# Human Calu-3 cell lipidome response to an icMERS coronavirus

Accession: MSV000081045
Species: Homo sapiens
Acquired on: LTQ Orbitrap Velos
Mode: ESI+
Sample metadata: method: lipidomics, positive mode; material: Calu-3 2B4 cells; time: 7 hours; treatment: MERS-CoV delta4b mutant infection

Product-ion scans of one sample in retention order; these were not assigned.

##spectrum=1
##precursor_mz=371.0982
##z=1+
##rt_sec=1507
|m/z|norm. int.|
|:-:|:-:|
|91.0566|2|
|149.0444|7|
|195.0352|4|
|223.0635|1|
|266.9982|100|
|268.9770|5|
|281.0503|13|
|285.0087|100|
|299.0603|6|
|339.0368|4|
|355.0685|98|

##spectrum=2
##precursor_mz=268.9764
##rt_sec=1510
|m/z|norm. int.|
|:-:|:-:|
|81.0491|4|
|108.9899|3|
|123.0785|4|
|135.0907|4|
|137.1363|5|
|149.0614|4|
|170.1463|4|
|184.2126|5|
|209.1631|5|
|212.2385|4|
|233.1727|50|
|234.2183|16|
|251.2149|100|
|252.2153|36|

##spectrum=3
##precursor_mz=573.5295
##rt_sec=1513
|m/z|norm. int.|
|:-:|:-:|
|292.3424|12|
|304.2517|62|
|327.3664|8|
|434.0048|29|
|485.4990|8|
|488.1787|8|
|489.2707|9|
|499.4314|11|
|513.3777|15|
|537.4039|9|
|538.3980|10|
|555.4989|48|
|556.4897|36|
|573.5239|100|

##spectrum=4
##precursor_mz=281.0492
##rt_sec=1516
|m/z|norm. int.|
|:-:|:-:|
|109.1160|2|
|123.1045|2|
|128.0851|2|
|135.0697|2|
|136.9933|2|
|149.1196|3|
|151.0760|2|
|163.1474|2|
|170.1506|5|
|184.2199|3|
|189.1668|2|
|245.2538|41|
|263.2430|100|
|264.2679|20|

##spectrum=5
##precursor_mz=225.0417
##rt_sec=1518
|m/z|norm. int.|
|:-:|:-:|
|123.0762|3|
|124.1424|4|
|151.1154|5|
|165.1101|7|
|167.1195|3|
|179.1890|6|
|183.0991|7|
|184.0871|4|
|189.1850|8|
|207.1389|68|
|208.2348|15|
|209.0164|100|
|209.8329|4|
|210.9769|15|

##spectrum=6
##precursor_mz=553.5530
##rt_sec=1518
|m/z|norm. int.|
|:-:|:-:|
|248.3002|2|
|265.2858|2|
|266.2739|3|
|267.3116|1|
|270.2752|29|
|271.2858|53|
|272.2847|31|
|282.2875|54|
|283.2985|100|
|284.2996|57|
|493.4556|2|
|535.5716|3|
|536.4286|2|
|537.5005|1|

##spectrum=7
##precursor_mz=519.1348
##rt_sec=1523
|m/z|norm. int.|
|:-:|:-:|
|128.9530|16|
|147.0651|27|
|149.0446|47|
|265.0002|14|
|281.0500|100|
|299.0607|32|
|326.9640|18|
|341.0169|14|
|344.9843|15|
|360.4058|14|
|362.7216|12|
|415.0360|23|
|417.6706|12|
|425.6502|12|

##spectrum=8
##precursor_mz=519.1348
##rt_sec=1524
|m/z|norm. int.|
|:-:|:-:|
|221.0539|2|
|281.0237|74|
|297.0501|2|
|298.9736|11|
|341.0451|2|
|415.0511|3|
|431.2932|1|
|445.3455|2|
|459.4555|7|
|461.3498|2|
|500.5444|4|
|501.4803|9|
|502.5229|9|
|503.1400|100|

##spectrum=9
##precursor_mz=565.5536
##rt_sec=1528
|m/z|norm. int.|
|:-:|:-:|
|247.3107|1|
|248.2567|2|
|265.3044|2|
|266.2367|3|
|267.2472|1|
|282.2983|51|
|283.2762|100|
|284.2798|51|
|548.5302|1|

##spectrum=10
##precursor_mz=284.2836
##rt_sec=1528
|m/z|norm. int.|
|:-:|:-:|
|128.0306|2|
|150.0832|2|
|164.1079|2|
|171.1427|3|
|178.1539|3|
|185.1648|3|
|199.1604|3|
|213.1982|3|
|227.2318|3|
|248.2801|60|
|249.2790|12|
|265.2882|4|
|266.2671|100|
|267.2730|22|

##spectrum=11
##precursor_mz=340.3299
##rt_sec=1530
|m/z|norm. int.|
|:-:|:-:|
|81.0075|12|
|186.0278|18|
|228.1805|9|
|265.3153|9|
|266.2486|18|
|269.2373|33|
|270.2677|9|
|281.2232|12|
|282.1720|9|
|298.2624|15|
|322.2907|98|
|323.2322|63|
|324.1827|13|
|325.0170|100|

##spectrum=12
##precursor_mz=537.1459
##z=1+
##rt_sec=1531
|m/z|norm. int.|
|:-:|:-:|
|149.0448|50|
|281.0491|91|
|282.0492|100|
|300.0618|47|
|304.9030|43|
|309.9643|34|
|316.2844|37|
|405.3387|41|
|415.0213|33|
|416.0367|75|
|419.8500|81|
|474.5009|31|
|478.8622|94|
|530.6202|33|

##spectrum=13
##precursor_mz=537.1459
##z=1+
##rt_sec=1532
|m/z|norm. int.|
|:-:|:-:|
|256.2072|58|
|281.1510|13|
|282.2284|100|
|396.4526|18|
|419.5088|7|
|449.4872|8|
|463.3984|7|
|476.5299|8|
|477.4521|29|
|479.3151|7|
|504.2409|35|
|518.5311|23|
|519.5526|59|
|520.2626|64|

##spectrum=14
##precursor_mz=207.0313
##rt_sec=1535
|m/z|norm. int.|
|:-:|:-:|
|81.0463|13|
|109.0382|41|
|121.1442|9|
|123.1409|55|
|124.1071|18|
|136.1140|22|
|137.0764|38|
|149.1216|24|
|151.1585|20|
|165.1711|32|
|165.9679|40|
|179.0786|9|
|189.1284|100|
|193.0186|56|

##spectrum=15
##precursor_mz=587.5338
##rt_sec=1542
|m/z|norm. int.|
|:-:|:-:|
|282.3264|14|
|306.2343|25|
|440.4106|11|
|447.0524|23|
|485.4380|11|
|502.2841|16|
|503.2534|16|
|526.8154|11|
|527.4810|15|
|529.3364|15|
|531.3340|63|
|532.4486|23|
|569.4756|100|
|570.4980|57|

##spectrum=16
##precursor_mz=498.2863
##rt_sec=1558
|m/z|norm. int.|
|:-:|:-:|
|213.1549|2|
|216.9911|100|
|253.2859|2|
|304.3344|8|
|380.4704|2|
|385.3038|2|
|410.3937|2|
|413.0835|6|
|415.7400|2|
|417.2744|2|
|438.3254|9|
|454.1535|3|
|480.3305|25|
|481.4142|12|

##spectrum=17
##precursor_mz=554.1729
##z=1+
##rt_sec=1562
|m/z|norm. int.|
|:-:|:-:|
|274.1236|11|
|311.2949|24|
|351.2592|9|
|452.2792|15|
|470.0862|11|
|470.9674|11|
|483.2756|11|
|495.3671|20|
|497.4134|16|
|520.2252|15|
|536.7056|13|
|537.4235|100|
|538.4026|44|
|546.8039|20|

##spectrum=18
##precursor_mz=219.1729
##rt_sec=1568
|m/z|norm. int.|
|:-:|:-:|
|107.0929|15|
|109.0886|15|
|121.1000|56|
|123.0865|25|
|135.1237|78|
|137.0628|18|
|149.0987|91|
|163.1650|100|
|175.1417|15|
|177.1116|40|
|191.0743|19|
|201.1328|40|
|202.1793|17|
|203.2126|38|

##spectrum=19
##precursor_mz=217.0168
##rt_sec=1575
|m/z|norm. int.|
|:-:|:-:|
|111.0715|18|
|114.9900|11|
|129.1235|7|
|133.1594|14|
|155.1387|54|
|157.0661|100|
|158.0021|14|
|161.0401|5|
|173.0731|69|
|174.0414|7|
|175.1061|28|
|176.0698|23|
|199.1292|93|
|200.1001|5|

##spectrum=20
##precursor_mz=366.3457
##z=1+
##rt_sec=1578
|m/z|norm. int.|
|:-:|:-:|
|198.1559|12|
|212.1721|8|
|237.1613|11|
|254.2135|8|
|282.2999|18|
|305.3430|9|
|306.2865|15|
|307.0361|11|
|308.2946|10|
|323.2520|12|
|324.3865|24|
|330.3023|11|
|348.2892|100|
|349.3358|41|

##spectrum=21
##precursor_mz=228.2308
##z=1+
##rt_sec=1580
|m/z|norm. int.|
|:-:|:-:|
|88.1125|4|
|95.0896|2|
|97.0586|3|
|102.1081|3|
|109.0870|4|
|115.1234|2|
|129.0350|5|
|151.1963|4|
|167.9808|4|
|175.1299|38|
|192.1824|2|
|193.1339|88|
|210.2019|26|
|211.1707|100|

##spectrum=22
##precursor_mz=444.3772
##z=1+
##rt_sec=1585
|m/z|norm. int.|
|:-:|:-:|
|177.0078|33|
|304.3722|7|
|311.3243|100|
|360.0235|19|
|384.3026|20|
|386.7704|12|
|388.4406|9|
|397.2641|10|
|399.1428|7|
|400.2500|8|
|409.3830|9|
|426.5070|42|
|427.2809|53|
|429.2016|16|

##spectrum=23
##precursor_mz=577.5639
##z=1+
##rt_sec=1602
|m/z|norm. int.|
|:-:|:-:|
|239.2606|8|
|265.3046|16|
|279.3264|6|
|282.2622|69|
|282.9530|6|
|296.3287|100|
|308.2623|18|
|517.4836|11|
|519.3567|6|
|559.5436|24|
|560.6155|14|
|561.5458|11|
|568.8391|12|
|569.6071|7|

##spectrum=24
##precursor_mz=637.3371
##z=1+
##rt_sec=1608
|m/z|norm. int.|
|:-:|:-:|
|165.0307|13|
|229.0981|3|
|239.0826|2|
|241.0620|8|
|297.1240|12|
|337.0222|2|
|353.1865|98|
|393.0851|4|
|469.1544|2|
|525.1558|7|
|525.2225|22|
|581.2062|13|
|581.2836|92|
|637.3401|100|

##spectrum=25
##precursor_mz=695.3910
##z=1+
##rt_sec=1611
|m/z|norm. int.|
|:-:|:-:|
|98.1342|5|
|112.1123|5|
|176.9702|5|
|239.7820|5|
|268.2409|5|
|314.0001|5|
|333.3142|5|
|353.1873|15|
|373.8797|5|
|493.1092|5|
|581.2775|42|
|637.3396|100|
|642.7234|6|
|651.8406|7|

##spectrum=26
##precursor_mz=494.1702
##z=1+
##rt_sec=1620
|m/z|norm. int.|
|:-:|:-:|
|283.3442|10|
|325.3053|7|
|407.2815|7|
|408.4106|8|
|409.1876|14|
|410.0959|8|
|412.1724|10|
|433.4452|14|
|434.3929|17|
|448.4958|9|
|450.3102|11|
|451.5362|14|
|476.4626|100|
|477.3340|25|

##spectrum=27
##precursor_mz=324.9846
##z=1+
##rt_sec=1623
|m/z|norm. int.|
|:-:|:-:|
|111.0425|7|
|123.0457|7|
|137.0632|13|
|165.1774|7|
|193.1072|6|
|212.1182|9|
|265.1650|6|
|266.9565|15|
|279.2992|10|
|283.1931|9|
|289.2788|20|
|306.2548|22|
|307.2784|100|
|308.3112|10|

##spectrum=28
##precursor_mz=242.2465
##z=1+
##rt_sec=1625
|m/z|norm. int.|
|:-:|:-:|
|74.0372|10|
|127.1179|10|
|128.0853|11|
|151.1655|8|
|181.9644|31|
|183.1347|26|
|184.1561|6|
|186.2122|15|
|187.1664|6|
|200.1338|10|
|201.1172|15|
|224.1783|100|
|225.2145|93|
|226.2596|7|

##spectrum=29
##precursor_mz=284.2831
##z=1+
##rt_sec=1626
|m/z|norm. int.|
|:-:|:-:|
|150.0367|3|
|165.1727|3|
|171.1891|3|
|178.1470|3|
|185.1534|3|
|199.2519|3|
|200.2343|3|
|227.1683|3|
|228.2450|3|
|247.2859|6|
|248.2185|36|
|249.2039|49|
|266.2367|70|
|267.2182|100|

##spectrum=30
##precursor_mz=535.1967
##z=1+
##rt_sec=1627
|m/z|norm. int.|
|:-:|:-:|
|282.2567|20|
|341.2646|24|
|447.3336|41|
|450.0888|36|
|461.0976|26|
|473.4793|53|
|474.4491|32|
|475.4758|99|
|477.6835|34|
|499.3981|64|
|503.3965|25|
|516.6559|44|
|518.4750|100|
|526.7140|33|

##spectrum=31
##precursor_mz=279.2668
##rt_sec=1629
|m/z|norm. int.|
|:-:|:-:|
|80.9655|5|
|95.0355|6|
|97.0350|6|
|109.0226|7|
|111.0644|5|
|123.0058|4|
|135.0281|9|
|149.0299|10|
|163.0833|6|
|165.0798|6|
|177.0688|5|
|205.0050|11|
|261.2259|100|
|262.1320|5|

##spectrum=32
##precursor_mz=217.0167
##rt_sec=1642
|m/z|norm. int.|
|:-:|:-:|
|114.1195|8|
|115.0984|9|
|133.0504|4|
|147.1421|5|
|155.0373|56|
|157.0160|100|
|158.0394|19|
|159.0869|4|
|161.1524|6|
|173.0490|48|
|175.1244|23|
|175.9749|28|
|199.1137|55|
|200.1280|5|

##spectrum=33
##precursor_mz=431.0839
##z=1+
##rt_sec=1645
|m/z|norm. int.|
|:-:|:-:|
|311.3075|12|
|319.0134|3|
|320.9235|5|
|341.0388|17|
|342.0422|18|
|343.0374|100|
|344.0463|3|
|359.1381|2|
|360.0661|2|
|361.0060|12|
|371.2627|2|
|412.4250|1|
|413.3700|4|
|415.1047|1|

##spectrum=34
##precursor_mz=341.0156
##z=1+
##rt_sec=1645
|m/z|norm. int.|
|:-:|:-:|
|95.0850|1|
|128.9530|3|
|234.9173|1|
|324.9855|19|
|326.9659|1|
|341.0167|100|

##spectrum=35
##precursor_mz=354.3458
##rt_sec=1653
|m/z|norm. int.|
|:-:|:-:|
|103.0082|100|
|109.1476|4|
|123.1247|4|
|126.0882|3|
|175.0802|57|
|266.9690|16|
|270.2163|3|
|280.2889|3|
|282.3428|7|
|285.0702|4|
|296.2127|3|
|319.3099|6|
|336.2912|44|
|337.2870|39|

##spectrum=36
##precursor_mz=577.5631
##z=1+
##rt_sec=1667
|m/z|norm. int.|
|:-:|:-:|
|239.2864|1|
|247.2130|2|
|261.2158|1|
|265.2030|8|
|279.2827|3|
|282.2444|79|
|296.2758|100|
|492.2910|1|
|493.2433|1|
|517.4391|2|
|519.4111|2|
|559.4301|6|
|560.3992|6|
|569.0438|5|

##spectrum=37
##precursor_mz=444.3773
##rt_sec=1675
|m/z|norm. int.|
|:-:|:-:|
|116.8826|32|
|118.1121|40|
|128.9534|100|
|274.9114|61|
|293.9266|44|
|300.3235|62|
|311.2952|94|
|389.0450|32|

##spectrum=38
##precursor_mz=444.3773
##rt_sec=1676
|m/z|norm. int.|
|:-:|:-:|
|285.1649|16|
|311.3104|20|
|325.3206|12|
|340.6773|19|
|359.0446|20|
|360.0573|10|
|363.0563|11|
|384.3148|25|
|385.3161|13|
|386.4605|23|
|408.2939|11|
|426.3988|100|
|427.3338|56|
|429.0811|50|

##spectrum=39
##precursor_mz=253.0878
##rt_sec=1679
|m/z|norm. int.|
|:-:|:-:|
|138.1132|8|
|150.9947|9|
|169.0027|6|
|175.0350|6|
|177.0078|9|
|193.0596|44|
|195.0800|52|
|196.2361|16|
|207.2086|10|
|210.9612|83|
|217.1959|22|
|225.2453|8|
|235.1660|100|
|236.1818|26|

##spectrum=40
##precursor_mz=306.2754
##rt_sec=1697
|m/z|norm. int.|
|:-:|:-:|
|151.0650|8|
|214.0936|8|
|220.1984|8|
|220.9470|15|
|233.1886|10|
|245.2199|9|
|246.1268|21|
|247.2089|13|
|248.2172|11|
|264.2359|10|
|265.0670|14|
|271.2673|27|
|288.2401|65|
|289.3109|100|

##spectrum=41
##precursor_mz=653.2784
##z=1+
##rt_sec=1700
|m/z|norm. int.|
|:-:|:-:|
|99.0257|3|
|147.1163|1|
|311.0860|1|
|329.0959|15|
|353.0001|3|
|385.1579|3|
|409.0618|14|
|465.1221|1|
|485.0935|3|
|541.1552|52|
|597.2178|100|
|653.2797|41|

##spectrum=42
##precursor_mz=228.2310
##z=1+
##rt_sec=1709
|m/z|norm. int.|
|:-:|:-:|
|88.1154|17|
|95.1128|6|
|102.0994|9|
|128.0367|41|
|129.9822|6|
|155.0892|7|
|168.0419|10|
|170.2090|13|
|175.0634|25|
|182.1567|6|
|186.1192|10|
|193.0836|80|
|210.1549|61|
|211.1041|100|

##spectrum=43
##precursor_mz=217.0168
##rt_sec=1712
|m/z|norm. int.|
|:-:|:-:|
|111.0522|6|
|115.1356|3|
|119.0061|4|
|130.0950|2|
|135.0976|3|
|155.0034|38|
|157.0095|100|
|157.9429|5|
|161.1003|7|
|173.0732|53|
|175.0378|10|
|176.0095|12|
|199.0931|38|
|200.2008|13|

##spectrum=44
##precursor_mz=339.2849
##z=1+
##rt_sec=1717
|m/z|norm. int.|
|:-:|:-:|
|97.1227|3|
|108.9762|4|
|135.0706|4|
|137.0756|3|
|149.0729|3|
|177.0876|3|
|265.1441|4|
|279.1522|7|
|283.1756|3|
|303.3609|13|
|311.3040|3|
|321.2983|35|
|322.2539|4|
|339.2812|100|

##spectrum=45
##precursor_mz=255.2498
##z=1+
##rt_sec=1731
|m/z|norm. int.|
|:-:|:-:|
|109.0728|3|
|114.1304|4|
|123.0457|4|
|150.1308|3|
|157.1448|3|
|163.1581|3|
|164.1890|3|
|178.1994|3|
|195.1080|10|
|199.2236|3|
|219.1794|11|
|220.2029|52|
|237.1891|36|
|238.2185|100|

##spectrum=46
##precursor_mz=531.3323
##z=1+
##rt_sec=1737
|m/z|norm. int.|
|:-:|:-:|
|209.1894|8|
|415.2888|10|
|417.4770|8|
|446.2072|20|
|447.1506|17|
|448.9195|10|
|471.0269|31|
|471.6867|8|
|473.2019|17|
|487.8134|16|
|489.3570|8|
|513.4962|100|
|514.4304|30|
|522.5748|26|

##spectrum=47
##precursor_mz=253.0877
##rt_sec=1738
|m/z|norm. int.|
|:-:|:-:|
|123.0481|7|
|138.1200|15|
|139.1389|7|
|151.1092|7|
|168.9821|12|
|177.0097|10|
|178.1539|7|
|192.9946|42|
|195.1039|46|
|196.2123|22|
|210.9945|67|
|217.1221|17|
|235.1904|100|
|236.2150|20|

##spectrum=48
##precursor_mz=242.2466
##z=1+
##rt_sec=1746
|m/z|norm. int.|
|:-:|:-:|
|102.1101|15|
|127.9856|7|
|130.0447|8|
|147.0236|6|
|157.1285|6|
|180.1250|6|
|181.9176|17|
|182.9962|32|
|198.1184|8|
|200.1370|7|
|201.1227|9|
|206.7579|25|
|224.2102|100|
|225.1099|74|

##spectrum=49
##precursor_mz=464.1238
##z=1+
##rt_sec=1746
|m/z|norm. int.|
|:-:|:-:|
|112.0873|38|
|123.1163|80|
|128.9524|100|
|205.1510|41|
|277.0695|34|
|277.0889|47|
|370.1012|45|
|379.7616|47|
|385.0217|39|
|391.6596|37|

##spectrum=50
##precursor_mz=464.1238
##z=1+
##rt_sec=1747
|m/z|norm. int.|
|:-:|:-:|
|239.1328|20|
|306.2774|9|
|379.1963|8|
|404.2505|23|
|404.8843|7|
|406.1817|19|
|408.3286|11|
|427.4314|12|
|428.4497|18|
|429.3278|9|
|445.5028|68|
|446.4593|100|
|447.3295|59|
|455.1727|7|

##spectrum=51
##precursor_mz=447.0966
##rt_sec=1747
|m/z|norm. int.|
|:-:|:-:|
|128.9531|100|
|142.8508|22|
|149.0227|87|
|161.7947|22|
|232.1047|21|
|291.7982|22|
|302.6800|18|
|343.0165|37|
|389.8943|19|

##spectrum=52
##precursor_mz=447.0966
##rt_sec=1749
|m/z|norm. int.|
|:-:|:-:|
|99.1329|21|
|140.9931|55|
|149.0172|14|
|223.1019|14|
|289.1756|74|
|307.2336|33|
|329.2414|13|
|362.0538|11|
|389.1557|16|
|411.3365|17|
|428.4541|16|
|429.3405|100|
|430.5179|28|
|431.1434|81|

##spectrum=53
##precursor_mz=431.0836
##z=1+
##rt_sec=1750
|m/z|norm. int.|
|:-:|:-:|
|311.3026|13|
|312.3597|4|
|318.9169|5|
|321.0025|9|
|340.9850|16|
|342.0033|15|
|343.0049|100|
|344.0595|4|
|360.2974|2|
|361.0351|6|
|371.4165|2|
|375.1200|3|
|412.4075|2|
|413.3442|9|

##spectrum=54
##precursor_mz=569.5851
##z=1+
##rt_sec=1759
|m/z|norm. int.|
|:-:|:-:|
|128.9527|6|
|129.9315|2|
|164.9208|4|
|199.0098|2|
|219.8924|2|
|283.0274|2|
|284.2937|48|
|285.2972|100|
|286.3006|52|
|300.9659|2|
|368.3686|2|
|378.8671|2|
|378.9141|2|
|484.1761|2|

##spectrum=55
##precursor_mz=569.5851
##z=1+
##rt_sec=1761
|m/z|norm. int.|
|:-:|:-:|
|284.3109|53|
|285.2901|100|
|286.2714|54|
|551.4137|1|

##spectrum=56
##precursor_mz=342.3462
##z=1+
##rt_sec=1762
|m/z|norm. int.|
|:-:|:-:|
|128.9526|11|
|192.9492|5|
|200.1231|5|
|247.2932|5|
|276.9411|5|
|279.3016|6|
|282.3143|83|
|283.8292|4|
|300.3212|6|
|324.3251|100|
|325.9864|21|
|326.9826|21|

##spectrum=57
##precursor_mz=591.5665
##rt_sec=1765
|m/z|norm. int.|
|:-:|:-:|
|284.3015|10|
|306.2292|57|
|307.2910|100|
|308.2209|58|
|505.6956|8|
|506.4759|7|
|509.1725|11|
|510.1988|12|
|517.4800|8|
|531.3573|14|
|533.3907|10|
|547.1404|7|
|573.4734|24|
|574.3983|34|

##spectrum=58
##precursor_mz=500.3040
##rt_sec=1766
|m/z|norm. int.|
|:-:|:-:|
|216.9662|100|
|307.2006|4|
|357.0204|5|
|415.2263|24|
|419.3748|6|
|440.2695|16|
|441.1393|4|
|442.2682|8|
|443.3999|10|
|444.3893|5|
|464.4204|4|
|482.5720|38|
|483.4691|32|
|484.1006|4|

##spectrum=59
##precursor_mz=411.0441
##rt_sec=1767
|m/z|norm. int.|
|:-:|:-:|
|216.9066|100|
|217.8814|1|
|320.3673|3|
|328.3003|3|
|329.2964|1|
|337.3426|4|
|338.2984|13|
|339.3395|2|
|349.6823|2|
|350.3457|4|
|351.2226|3|
|356.4080|2|
|392.2381|4|
|393.2298|12|

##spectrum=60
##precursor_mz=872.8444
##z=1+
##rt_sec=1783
|m/z|norm. int.|
|:-:|:-:|
|589.5129|8|
|687.7856|100|
|771.5952|28|
|772.6287|7|
|785.5698|11|
|787.9674|12|
|811.8264|8|
|812.6545|8|
|813.5521|15|
|828.8224|8|
|829.5618|5|
|842.6097|7|
|854.7939|11|
|855.5974|19|

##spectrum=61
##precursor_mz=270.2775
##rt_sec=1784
|m/z|norm. int.|
|:-:|:-:|
|74.0831|5|
|138.1253|11|
|165.0113|6|
|184.8823|6|
|188.0246|7|
|206.9530|13|
|208.1243|5|
|210.2141|13|
|228.1676|17|
|234.2521|15|
|235.2670|28|
|242.1885|9|
|252.2248|100|
|253.1752|60|

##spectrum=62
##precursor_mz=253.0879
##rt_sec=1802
|m/z|norm. int.|
|:-:|:-:|
|109.1353|7|
|138.1254|12|
|168.8853|6|
|175.0663|7|
|178.2206|7|
|193.0888|41|
|195.1028|38|
|196.1680|20|
|207.1374|9|
|210.9592|46|
|217.1804|14|
|225.1334|6|
|235.1556|100|
|236.2577|25|

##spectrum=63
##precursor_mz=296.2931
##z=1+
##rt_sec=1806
|m/z|norm. int.|
|:-:|:-:|
|142.1145|3|
|156.1151|3|
|163.1396|4|
|170.0564|3|
|184.1971|3|
|198.1959|5|
|212.1582|4|
|226.1677|6|
|240.2384|6|
|261.2431|30|
|277.2685|7|
|278.2261|15|
|279.2321|100|
|296.2957|75|

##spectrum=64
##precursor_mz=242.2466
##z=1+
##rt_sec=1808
|m/z|norm. int.|
|:-:|:-:|
|110.9497|10|
|121.1166|8|
|182.0423|29|
|182.9491|26|
|184.0521|26|
|185.1632|9|
|186.1778|8|
|194.0726|9|
|200.1418|14|
|201.0740|13|
|207.1340|9|
|208.0070|9|
|224.0953|88|
|225.1673|100|

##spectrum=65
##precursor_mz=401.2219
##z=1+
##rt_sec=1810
|m/z|norm. int.|
|:-:|:-:|
|283.3047|2|
|311.3656|8|
|312.3178|3|
|319.0980|4|
|327.2516|4|
|341.3993|5|
|343.0541|7|
|345.1768|100|
|346.2103|11|
|355.4149|5|
|365.3430|9|
|383.3749|29|
|384.3085|5|
|392.8035|5|

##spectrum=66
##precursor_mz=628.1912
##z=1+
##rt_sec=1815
|m/z|norm. int.|
|:-:|:-:|
|206.9483|8|
|223.0140|39|
|297.1120|5|
|341.3685|8|
|342.4028|3|
|355.0997|21|
|371.1197|100|
|389.1510|5|
|445.1362|34|
|543.0615|4|
|569.6197|4|
|593.1693|31|
|610.3755|12|
|611.4415|12|

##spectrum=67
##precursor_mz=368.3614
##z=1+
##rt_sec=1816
|m/z|norm. int.|
|:-:|:-:|
|122.9719|6|
|280.2394|6|
|287.0283|7|
|308.2404|13|
|311.1901|7|
|319.3768|5|
|323.3802|5|
|326.2586|7|
|326.9369|7|
|332.1756|5|
|333.3829|7|
|340.3794|100|
|350.2622|82|
|351.2862|27|

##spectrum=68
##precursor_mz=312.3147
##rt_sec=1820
|m/z|norm. int.|
|:-:|:-:|
|128.0384|2|
|199.1457|3|
|213.1659|3|
|214.2474|3|
|227.1609|3|
|241.2157|2|
|242.2710|3|
|255.2967|3|
|256.2522|2|
|275.3015|5|
|276.2874|28|
|277.2944|49|
|294.3088|52|
|295.3043|100|

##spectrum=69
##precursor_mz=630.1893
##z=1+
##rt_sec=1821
|m/z|norm. int.|
|:-:|:-:|
|207.0002|10|
|222.9875|45|
|224.0403|12|
|225.0275|29|
|355.0571|14|
|357.0915|16|
|371.2223|71|
|372.1899|33|
|373.1167|100|
|445.2110|14|
|446.3045|14|
|447.1719|46|
|595.1133|67|
|613.0630|19|

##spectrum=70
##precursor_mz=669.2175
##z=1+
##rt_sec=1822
|m/z|norm. int.|
|:-:|:-:|
|295.3376|82|
|353.3286|48|
|369.1569|32|
|571.5966|100|
|583.0634|64|
|584.0323|56|
|584.9963|54|
|587.5670|45|
|597.4838|57|
|606.3185|40|
|651.0056|36|
|651.8707|93|
|652.5322|82|
|660.5006|88|

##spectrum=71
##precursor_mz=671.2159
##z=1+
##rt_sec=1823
|m/z|norm. int.|
|:-:|:-:|
|302.3333|20|
|403.9044|23|
|485.5378|18|
|569.6293|14|
|573.6156|100|
|586.0812|30|
|586.9546|14|
|611.5359|31|
|612.9755|42|
|627.2077|33|
|633.9216|20|
|652.9171|35|
|653.6863|78|
|654.5076|34|

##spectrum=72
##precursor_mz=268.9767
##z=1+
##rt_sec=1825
|m/z|norm. int.|
|:-:|:-:|
|123.0598|5|
|137.0399|4|
|142.1659|4|
|149.1118|4|
|156.0976|4|
|163.1084|4|
|170.1685|4|
|186.9803|12|
|209.1653|5|
|233.2130|49|
|234.2348|15|
|250.2078|4|
|251.2245|100|
|252.2513|26|

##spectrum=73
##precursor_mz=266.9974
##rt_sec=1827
|m/z|norm. int.|
|:-:|:-:|
|95.0847|1|
|97.1005|1|
|111.1162|1|
|121.1010|1|
|123.0799|2|
|123.1161|1|
|135.1166|1|
|169.0855|3|
|223.9779|13|
|224.9783|42|
|248.2450|4|
|249.1823|1|
|250.9686|2|
|266.9995|100|

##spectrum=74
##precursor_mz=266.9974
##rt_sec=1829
|m/z|norm. int.|
|:-:|:-:|
|95.1219|7|
|109.1473|10|
|123.0367|11|
|149.1354|7|
|152.0380|10|
|164.1993|6|
|169.1744|22|
|207.1024|16|
|209.0992|8|
|211.1093|10|
|225.0757|9|
|231.2928|14|
|248.2813|100|
|249.1661|78|

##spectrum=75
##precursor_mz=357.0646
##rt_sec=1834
|m/z|norm. int.|
|:-:|:-:|
|266.9984|7|
|267.9984|8|
|268.9953|18|
|270.9739|1|
|285.0089|6|
|286.0093|7|
|287.0061|18|
|340.0399|1|
|341.0345|1|
|357.0667|100|

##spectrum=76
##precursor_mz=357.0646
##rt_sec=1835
|m/z|norm. int.|
|:-:|:-:|
|255.1728|7|
|265.3338|2|
|266.9493|23|
|267.9340|23|
|268.9619|100|
|269.9688|5|
|270.9992|4|
|284.9424|3|
|286.0658|3|
|286.9850|20|
|321.2174|2|
|338.3357|4|
|339.3358|10|
|341.1092|8|

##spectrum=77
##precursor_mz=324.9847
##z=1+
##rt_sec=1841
|m/z|norm. int.|
|:-:|:-:|
|142.1333|4|
|163.0038|5|
|197.0980|5|
|227.2089|6|
|241.1158|6|
|247.2475|5|
|255.2383|6|
|265.2477|12|
|267.2138|5|
|269.1417|7|
|289.2076|18|
|306.2997|11|
|307.2636|100|
|308.3599|10|

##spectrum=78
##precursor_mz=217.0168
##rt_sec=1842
|m/z|norm. int.|
|:-:|:-:|
|107.0594|7|
|111.0989|8|
|115.0231|12|
|121.1314|3|
|129.0054|4|
|154.9797|57|
|157.0229|100|
|158.0467|4|
|173.0781|76|
|175.1028|10|
|176.0971|18|
|189.1134|10|
|198.2019|9|
|199.0849|50|

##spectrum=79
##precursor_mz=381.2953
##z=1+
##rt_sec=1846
|m/z|norm. int.|
|:-:|:-:|
|123.0457|6|
|169.1127|4|
|207.0730|4|
|221.1508|5|
|261.2350|3|
|307.2509|4|
|315.3337|5|
|321.2445|9|
|325.1713|4|
|335.3610|5|
|338.3651|3|
|345.3933|9|
|363.3254|100|
|364.2858|8|

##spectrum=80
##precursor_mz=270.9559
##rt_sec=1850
|m/z|norm. int.|
|:-:|:-:|
|71.0855|13|
|102.1125|11|
|109.0746|9|
|137.0278|14|
|148.9475|11|
|193.2190|9|
|197.1169|19|
|210.9960|26|
|215.1483|11|
|229.2404|20|
|235.2061|17|
|252.2217|40|
|253.3014|100|
|254.2931|26|

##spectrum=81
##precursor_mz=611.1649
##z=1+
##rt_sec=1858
|m/z|norm. int.|
|:-:|:-:|
|355.0309|64|
|356.0232|100|
|371.1693|13|
|497.2555|14|
|526.4238|32|
|527.2188|12|
|535.5995|13|
|551.2180|17|
|553.5038|16|
|567.1069|15|
|585.3412|15|
|592.7535|37|
|593.5096|70|
|594.4794|10|

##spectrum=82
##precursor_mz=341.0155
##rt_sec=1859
|m/z|norm. int.|
|:-:|:-:|
|81.0057|14|
|85.0066|10|
|95.0307|31|
|97.0735|23|
|109.0727|24|
|111.0627|16|
|122.9842|18|
|137.0647|15|
|249.2378|12|
|267.2442|47|
|285.2666|100|
|323.2714|15|
|324.9837|36|
|326.0063|7|

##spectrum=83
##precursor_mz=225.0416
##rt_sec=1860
|m/z|norm. int.|
|:-:|:-:|
|151.1219|4|
|164.9205|2|
|166.9571|3|
|168.1382|6|
|182.1541|6|
|183.1126|2|
|184.8881|6|
|207.0316|6|
|207.1497|4|
|207.1860|4|
|208.0315|3|
|208.1689|4|
|209.0282|100|
|211.0075|10|

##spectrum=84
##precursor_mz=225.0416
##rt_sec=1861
|m/z|norm. int.|
|:-:|:-:|
|123.0126|3|
|140.1187|2|
|151.1215|4|
|155.0688|3|
|165.1642|2|
|169.1221|3|
|179.1639|5|
|184.1800|2|
|189.1254|3|
|207.1560|30|
|208.1948|6|
|209.0210|100|
|209.9400|4|
|211.0507|8|

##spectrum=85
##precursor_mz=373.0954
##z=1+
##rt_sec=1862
|m/z|norm. int.|
|:-:|:-:|
|128.9534|7|
|149.0450|4|
|195.0366|4|
|197.0394|5|
|246.9595|6|
|266.9985|20|
|267.9986|11|
|268.9954|75|
|283.0478|8|
|283.2613|4|
|285.0090|17|
|286.0092|14|
|287.0060|72|
|357.0664|100|

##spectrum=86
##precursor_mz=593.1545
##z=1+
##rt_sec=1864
|m/z|norm. int.|
|:-:|:-:|
|282.3036|27|
|310.3421|26|
|355.1175|100|
|508.3791|18|
|509.0715|15|
|533.5154|23|
|539.5068|13|
|557.5433|53|
|558.5233|20|
|574.5694|35|
|575.5707|63|
|576.5838|27|
|577.2709|12|
|584.8975|54|

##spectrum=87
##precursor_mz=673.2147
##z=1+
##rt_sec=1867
|m/z|norm. int.|
|:-:|:-:|
|385.2029|27|
|401.1327|25|
|459.5213|18|
|574.5092|22|
|588.2631|27|
|599.2368|32|
|613.3428|46|
|615.0726|79|
|629.1668|32|
|637.4372|38|
|654.8531|42|
|655.7089|100|
|656.6275|54|
|657.4764|19|

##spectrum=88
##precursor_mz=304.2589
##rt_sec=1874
|m/z|norm. int.|
|:-:|:-:|
|83.1048|10|
|113.0693|13|
|135.0930|20|
|152.1464|10|
|164.8628|24|
|219.0517|20|
|244.0446|22|
|245.9987|17|
|249.0494|10|
|262.0963|17|
|268.9718|13|
|286.2233|62|
|287.1316|100|
|304.2576|95|

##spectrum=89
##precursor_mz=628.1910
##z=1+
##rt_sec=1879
|m/z|norm. int.|
|:-:|:-:|
|206.9992|10|
|223.0296|38|
|225.0604|3|
|341.3075|9|
|344.1393|4|
|355.1313|23|
|371.1060|100|
|389.0916|5|
|445.1643|38|
|570.3940|5|
|593.1216|35|
|609.4894|4|
|610.5292|11|
|611.4602|9|

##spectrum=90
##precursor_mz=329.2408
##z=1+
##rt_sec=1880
|m/z|norm. int.|
|:-:|:-:|
|123.0395|14|
|175.0284|19|
|183.1175|11|
|187.2374|11|
|195.0637|11|
|197.1105|30|
|250.9317|60|
|252.9959|100|
|255.1284|53|
|269.2352|17|
|273.1572|13|
|293.2154|10|
|310.2958|17|
|311.1810|100|

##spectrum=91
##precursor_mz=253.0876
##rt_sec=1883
|m/z|norm. int.|
|:-:|:-:|
|59.0095|37|
|137.0922|6|
|138.0562|8|
|151.1252|10|
|191.1649|8|
|193.0637|50|
|194.9782|90|
|196.1122|23|
|197.1486|8|
|210.1454|8|
|210.9973|62|
|217.2238|24|
|235.1874|100|
|236.2037|24|
